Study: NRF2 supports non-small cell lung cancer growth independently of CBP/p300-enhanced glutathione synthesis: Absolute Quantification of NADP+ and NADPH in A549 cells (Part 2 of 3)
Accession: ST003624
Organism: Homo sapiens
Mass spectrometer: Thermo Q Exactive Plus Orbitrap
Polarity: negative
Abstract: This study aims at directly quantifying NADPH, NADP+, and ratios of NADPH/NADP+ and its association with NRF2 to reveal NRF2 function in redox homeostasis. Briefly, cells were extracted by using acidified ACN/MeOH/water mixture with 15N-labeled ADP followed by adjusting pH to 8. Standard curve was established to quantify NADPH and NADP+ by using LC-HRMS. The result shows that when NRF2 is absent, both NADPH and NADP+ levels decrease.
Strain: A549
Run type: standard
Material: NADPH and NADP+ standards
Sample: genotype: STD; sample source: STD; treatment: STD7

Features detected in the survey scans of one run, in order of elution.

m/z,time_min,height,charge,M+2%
198.954,2.45,2.6e4,-,-
204.971,2.46,2.7e4,-,-
174.985,2.46,3.9e4,-,-
132.982,2.47,8.3e5,-,-
554.371,2.47,3.7e4,-,-
172.096,2.48,1.6e5,-,-
155.947,2.49,1.3e6,-,-
141.008,2.49,7.3e4,-,-
202.997,2.49,4.6e4,-,-
96.977,2.49,4.4e5,-,-
217.036,2.49,3.4e4,-,-
188.952,2.49,3.1e4,-,-
136.937,2.50,4.3e5,-,-
203.030,2.50,4.0e4,-,-
176.949,2.50,3.3e4,-,-
615.943,2.50,3.3e4,-,-
261.186,2.50,2.9e4,-,-
155.947,2.50,1.4e6,-,-
76.970,2.50,3.5e5,-,-
172.099,2.50,7.0e4,-,-
808.969,2.50,2.8e4,-,-
135.971,2.51,5.8e5,-,-
97.976,2.51,3.1e4,-,-
248.979,2.51,2.9e4,-,-
486.315,2.51,2.7e4,-,-
98.972,2.52,1.7e5,-,-
216.970,2.53,3.7e4,-,-
216.975,2.53,3.1e4,-,-
65.015,2.53,7.3e5,-,-
217.031,2.53,3.2e4,-,-
216.980,2.55,5.1e4,-,-
217.036,2.55,3.2e4,-,-
221.155,2.55,3.0e4,-,-
141.035,2.55,2.8e4,-,-
216.956,2.55,2.7e4,-,-
155.947,2.55,1.3e6,-,-
172.952,2.56,5.6e4,-,-
135.971,2.56,5.4e5,-,-
129.056,2.56,6.4e4,-,-
202.978,2.56,4.0e4,-,-
76.970,2.57,3.6e5,-,-
141.006,2.57,4.5e4,-,-
142.996,2.57,4.1e4,-,-
125.043,2.57,2.7e4,-,-
202.998,2.58,3.8e4,-,-
155.947,2.58,1.4e6,-,-
565.968,2.58,2.7e4,-,-
726.966,2.59,5.1e4,-,-
802.951,2.59,3.5e4,-,-
208.935,2.59,4.1e5,-,-
172.082,2.59,1.4e5,-,-
468.286,2.59,4.5e4,-,-
201.077,2.59,3.0e4,-,-
73.030,2.60,4.8e5,-,-
99.007,2.60,3.1e5,-,-
546.020,2.60,4.1e4,-,-
156.998,2.61,4.7e4,-,-
62.022,2.61,8.8e4,-,-
175.043,2.62,1.2e6,-,-
185.082,2.62,2.7e4,-,-
172.101,2.62,2.9e4,-,-
94.981,2.63,1.0e6,-,-
216.979,2.63,4.0e4,-,-
172.081,2.63,1.5e5,-,-
60.019,2.63,1.0e5,-,-
568.977,2.63,8.9e4,-,-
202.978,2.63,4.0e4,-,-
217.071,2.63,2.6e4,-,-
96.977,2.64,4.2e5,-,-
141.012,2.64,3.4e5,-,-
216.970,2.64,2.6e4,-,-
202.978,2.65,3.7e4,-,-
232.967,2.65,3.0e4,-,-
135.030,2.65,2.8e4,-,-
94.981,2.66,9.9e5,-,-
174.985,2.66,3.0e4,-,-
149.046,2.68,3.7e4,-,-
314.929,2.68,3.1e4,-,-
130.088,2.68,2.8e4,-,-
132.982,2.68,7.0e5,-,-
76.970,2.68,3.2e5,-,-
141.012,2.68,3.1e5,-,-
492.991,2.68,4.7e4,-,-
144.046,2.69,6.0e4,-,-
141.030,2.69,4.2e4,-,-
138.934,2.69,3.0e4,-,-
216.977,2.69,3.0e4,-,-
216.980,2.70,4.3e4,-,-
217.034,2.70,3.2e4,-,-
202.997,2.71,3.6e4,-,-
155.947,2.71,1.4e6,-,-
172.096,2.71,1.3e5,-,-
219.963,2.71,5.7e4,-,-
284.031,2.71,2.6e4,-,-
73.030,2.72,4.6e5,-,-
96.977,2.73,3.7e5,-,-
94.981,2.73,1.0e6,-,-
195.051,2.74,1.1e5,-,-
155.947,2.74,1.5e6,-,-
135.971,2.74,5.0e5,-,-
154.942,2.75,1.2e5,-,-
175.043,2.76,1.2e6,-,-
94.981,2.76,1.1e6,-,-
173.962,2.76,3.2e4,-,-
286.912,2.76,1.1e5,-,-
210.008,2.76,3.0e4,-,-
514.303,2.76,2.6e4,-,-
141.030,2.77,3.5e4,-,-
202.998,2.77,3.4e4,-,-
236.185,2.77,3.3e4,-,-
133.992,2.77,2.7e4,-,-
172.966,2.78,6.2e4,-,-
217.027,2.78,3.9e4,-,-
76.970,2.78,3.6e5,-,-
155.947,2.79,1.6e6,-,-
94.981,2.79,9.7e5,-,-
96.977,2.79,3.2e5,-,-
299.014,2.79,3.2e4,-,-
71.014,2.81,1.8e5,-,-
154.941,2.81,1.3e5,-,-
172.951,2.81,7.1e4,-,-
126.997,2.81,2.9e4,-,-
65.015,2.81,4.5e5,-,-
141.012,2.81,3.5e5,-,-
172.081,2.81,1.2e5,-,-
202.978,2.81,3.7e4,-,-
80.965,2.82,4.1e4,-,-
368.977,2.82,2.6e4,-,-
94.981,2.82,9.8e5,-,-
73.030,2.82,5.0e5,-,-
135.971,2.82,4.7e5,-,-
76.970,2.82,3.1e5,-,-
61.021,2.82,9.4e4,-,-
223.029,2.82,2.6e4,-,-
216.975,2.83,3.5e4,-,-
286.974,2.83,2.6e4,-,-
732.984,2.84,2.8e4,-,-
217.036,2.85,2.9e4,-,-
115.004,2.85,3.2e5,-,-
172.082,2.85,1.1e5,-,-
179.056,2.85,9.7e4,-,-
485.313,2.85,9.5e4,-,-
364.239,2.85,2.7e4,-,-
73.030,2.86,4.9e5,-,-
202.978,2.86,3.3e4,-,-
172.966,2.86,6.4e4,-,-
73.030,2.88,4.8e5,-,-
172.096,2.88,1.0e5,-,-
407.281,2.88,9.5e4,-,-
503.005,2.88,4.1e4,-,-
410.988,2.89,7.6e4,-,-
133.051,2.89,5.1e4,-,-
217.028,2.89,3.5e4,-,-
175.043,2.89,1.2e6,-,-
141.012,2.89,3.9e5,-,-
76.970,2.89,3.8e5,-,-
82.954,2.89,7.3e4,-,-
94.981,2.90,1.0e6,-,-
126.997,2.90,3.1e4,-,-
539.323,2.90,3.0e4,-,-
143.021,2.91,3.5e5,-,-
141.023,2.91,3.0e5,-,-
216.972,2.92,2.9e4,-,-
603.961,2.92,2.9e4,-,-
202.998,2.93,3.0e4,-,-
115.004,2.93,3.5e5,-,-
172.966,2.93,6.2e4,-,-
216.983,2.94,4.6e4,-,-
141.030,2.94,2.9e4,-,-
217.028,2.94,2.7e4,-,-
427.019,2.95,5.3e4,-,-
202.978,2.95,3.0e4,-,-
299.014,2.95,2.7e4,-,-
215.994,2.95,2.6e4,-,-
172.098,2.95,4.3e4,-,-
285.047,2.95,3.4e4,-,-
76.970,2.96,3.5e5,-,-
115.004,2.96,3.3e5,-,-
172.081,2.96,9.5e4,-,-
172.950,2.96,8.4e4,-,-
60.020,2.96,5.8e4,-,-
288.909,2.97,4.5e4,-,-
172.082,2.98,9.8e4,-,-
173.962,2.98,3.2e4,-,-
76.970,2.98,3.3e5,-,-
217.028,2.98,3.3e4,-,-
126.997,2.98,3.2e4,-,-
156.002,2.98,2.9e4,-,-
188.952,2.98,2.9e4,-,-
232.967,2.98,2.8e4,-,-
486.315,2.98,2.7e4,-,-
720.949,2.98,2.7e4,-,-
202.030,2.99,3.1e4,-,-
73.030,3.00,5.0e5,-,-
216.973,3.00,3.1e4,-,-
115.004,3.01,3.6e5,-,-
143.021,3.01,3.5e5,-,-
141.013,3.01,3.3e5,-,-
220.960,3.01,3.3e4,-,-
202.978,3.01,2.9e4,-,-
200.953,3.01,2.7e4,-,-
217.027,3.01,2.6e4,-,-
94.981,3.01,1.1e6,-,-
73.030,3.02,5.1e5,-,-
172.096,3.03,8.2e4,-,-
172.969,3.03,2.9e4,-,-
94.981,3.04,1.0e6,-,-
173.962,3.04,3.7e4,-,-
141.012,3.05,3.2e5,-,-
329.031,3.05,4.2e4,-,-
175.043,3.05,1.1e6,-,-
135.971,3.05,3.4e5,-,-
73.030,3.06,5.1e5,-,-
117.020,3.06,4.7e5,-,-
650.981,3.07,5.5e4,-,-
204.971,3.07,2.6e4,-,-
133.015,3.08,6.5e5,-,-
131.035,3.08,3.3e5,-,-
71.014,3.08,2.6e5,-,-
73.030,3.09,6.0e5,-,-
85.030,3.09,3.1e5,-,-
103.040,3.09,4.1e4,-,-
129.020,3.10,6.9e5,-,-
141.012,3.10,3.2e5,-,-
299.013,3.10,2.6e4,-,-
117.020,3.10,9.9e5,-,-
141.024,3.10,2.3e5,-,-
154.942,3.10,1.3e5,-,-
154.955,3.10,9.6e4,-,-
133.015,3.11,1.0e6,-,-
189.077,3.11,6.2e4,-,-
627.019,3.11,5.8e4,-,-
205.072,3.11,5.7e4,-,-
216.983,3.11,4.8e4,-,-
141.031,3.11,4.2e4,-,-
85.030,3.11,3.6e5,-,-
201.077,3.11,4.4e4,-,-
219.087,3.11,3.0e4,-,-
245.103,3.11,2.8e4,-,-
156.057,3.12,1.1e6,-,-
132.982,3.12,5.0e5,-,-
191.056,3.12,9.1e4,-,-
469.029,3.12,5.2e4,-,-
217.035,3.12,2.8e4,-,-
161.046,3.12,2.6e5,1,-
172.966,3.12,6.8e4,-,-
243.124,3.12,2.7e4,-,-
172.081,3.13,7.9e4,-,-
203.056,3.13,4.8e4,-,-
217.072,3.13,4.7e4,-,-
229.108,3.13,3.3e4,-,-
193.036,3.13,2.7e4,-,-
231.087,3.13,2.7e4,-,-
227.093,3.13,5.7e4,-,-
60.020,3.13,4.7e4,-,-
215.093,3.13,4.2e4,-,-
217.108,3.13,3.4e4,-,-
131.035,3.14,7.1e5,-,-
89.025,3.14,1.9e5,-,-
156.998,3.14,3.3e4,-,-
146.054,3.14,3.0e4,-,-
177.040,3.15,1.4e5,-,-
173.046,3.15,1.2e5,-,-
189.041,3.15,3.5e4,-,-
87.045,3.15,1.1e5,-,-
74.025,3.15,2.7e4,-,-
145.051,3.16,4.0e5,-,-
143.021,3.16,3.4e5,-,-
167.002,3.16,1.9e5,-,-
163.025,3.16,8.0e4,-,-
203.093,3.16,4.2e4,-,-
94.981,3.16,1.1e6,-,-
76.970,3.16,3.5e5,-,-
187.061,3.16,7.5e4,-,-
213.041,3.16,4.0e4,-,-
211.061,3.16,3.4e4,-,-
176.065,3.16,2.8e4,-,-
159.066,3.17,2.3e5,-,-
229.072,3.17,3.7e4,-,-
215.056,3.17,3.1e4,-,-
147.030,3.17,6.4e5,1,-
115.077,3.17,1.4e5,-,-
213.077,3.17,4.2e4,-,-
132.039,3.17,3.8e4,-,-
101.061,3.17,3.2e4,-,-
73.030,3.18,7.6e5,1,-
173.082,3.18,1.1e5,-,-
103.004,3.18,6.8e4,-,-
111.045,3.18,3.7e4,-,-
127.040,3.18,3.1e4,-,-
99.045,3.18,9.0e4,-,-
169.051,3.18,7.2e4,-,-
172.096,3.18,7.2e4,-,-
171.030,3.18,7.1e4,-,-
199.061,3.18,5.0e4,-,-
347.003,3.18,3.7e4,-,-
525.344,3.18,3.2e4,-,-
153.056,3.18,3.1e4,-,-
197.082,3.18,3.0e4,-,-
125.061,3.18,3.0e4,-,-
227.056,3.18,2.8e4,-,-
141.012,3.19,3.3e5,-,-
175.061,3.19,3.0e5,-,-
187.098,3.19,1.8e5,-,-
172.950,3.19,8.0e4,-,-
172.082,3.19,6.2e4,-,-
201.041,3.19,4.4e4,-,-
113.061,3.19,4.3e4,-,-
296.941,3.19,3.1e4,-,-
241.072,3.19,3.0e4,-,-
199.098,3.19,3.0e4,-,-
175.043,3.19,1.1e6,-,-
71.014,3.19,8.8e5,1,-
96.976,3.19,2.6e5,-,-
157.051,3.19,1.5e5,-,-
159.030,3.19,5.4e4,-,-
101.025,3.19,5.0e4,-,-
185.082,3.19,4.6e4,-,-
187.025,3.19,3.3e4,-,-
131.024,3.19,2.8e4,-,-
95.953,3.19,2.8e4,-,-
99.009,3.20,4.6e4,-,-
185.046,3.21,6.6e4,-,-
201.113,3.21,5.9e4,-,-
215.129,3.21,4.4e4,-,-
85.030,3.21,9.2e5,1,-
141.023,3.21,3.0e5,-,-
143.035,3.21,1.6e5,-,-
172.965,3.21,6.8e4,-,-
127.077,3.21,3.1e4,-,-
75.009,3.21,3.1e4,-,-
440.937,3.21,3.0e4,-,-
225.040,3.21,2.8e4,-,-
145.014,3.22,1.2e5,-,-
157.014,3.22,6.5e4,-,-
183.066,3.22,3.5e4,-,-
173.961,3.22,3.5e4,-,-
139.040,3.22,3.1e4,-,-
199.025,3.22,2.7e4,-,-
225.077,3.22,2.6e4,-,-
223.061,3.22,3.1e4,-,-
109.030,3.22,2.7e4,-,-
85.030,3.23,9.3e5,-,-
79.958,3.23,6.4e4,-,-
197.046,3.23,4.1e4,-,-
113.025,3.23,3.2e4,-,-
141.013,3.24,3.0e5,-,-
249.040,3.24,2.9e4,-,-
167.035,3.24,2.8e4,-,-
98.956,3.25,1.0e5,-,-
155.035,3.25,6.4e4,-,-
255.088,3.25,3.3e4,-,-
248.978,3.25,3.1e4,-,-
141.012,3.26,3.2e5,-,-
154.941,3.26,1.3e5,-,-
309.171,3.26,8.8e4,1,-
172.950,3.26,8.0e4,-,-
254.950,3.26,7.7e4,-,-
194.928,3.26,6.3e4,-,-
172.081,3.26,6.1e4,-,-
172.081,3.26,5.7e4,-,-
200.946,3.26,5.7e4,-,-
221.009,3.26,5.2e4,-,-
183.030,3.26,3.5e4,-,-
126.997,3.26,2.6e4,-,-
243.160,3.26,2.6e4,-,-
178.963,3.26,7.8e4,-,-
358.935,3.26,3.2e4,-,-
118.942,3.27,6.2e4,-,-
229.145,3.27,3.1e4,-,-
138.020,3.27,2.9e4,-,-
188.952,3.27,2.8e4,-,-
359.171,3.27,2.8e4,-,-
61.021,3.27,7.2e4,-,-
152.918,3.27,4.4e4,-,-
282.948,3.27,3.3e4,-,-
73.030,3.28,4.5e5,-,-
172.965,3.28,7.1e4,-,-
193.050,3.28,4.6e4,-,-
141.028,3.29,4.5e4,-,-
141.001,3.29,2.9e4,-,-
156.944,3.29,1.3e6,-,-
175.043,3.29,1.1e6,-,-
172.969,3.29,3.4e4,-,-
207.030,3.30,1.3e5,-,-
149.061,3.30,3.1e4,-,-
80.975,3.30,2.9e4,-,-
232.937,3.30,2.9e4,-,-
235.061,3.30,2.6e4,-,-
73.030,3.31,5.0e5,-,-
221.046,3.31,5.9e4,-,-
94.981,3.31,1.0e6,-,-
165.020,3.31,5.5e5,-,-
171.067,3.31,1.4e5,-,-
76.970,3.32,3.5e5,-,-
509.022,3.32,2.7e4,-,-
115.004,3.34,4.4e5,-,-
357.062,3.34,2.8e4,-,-
165.020,3.35,1.1e6,-,-
60.020,3.35,7.0e4,-,-
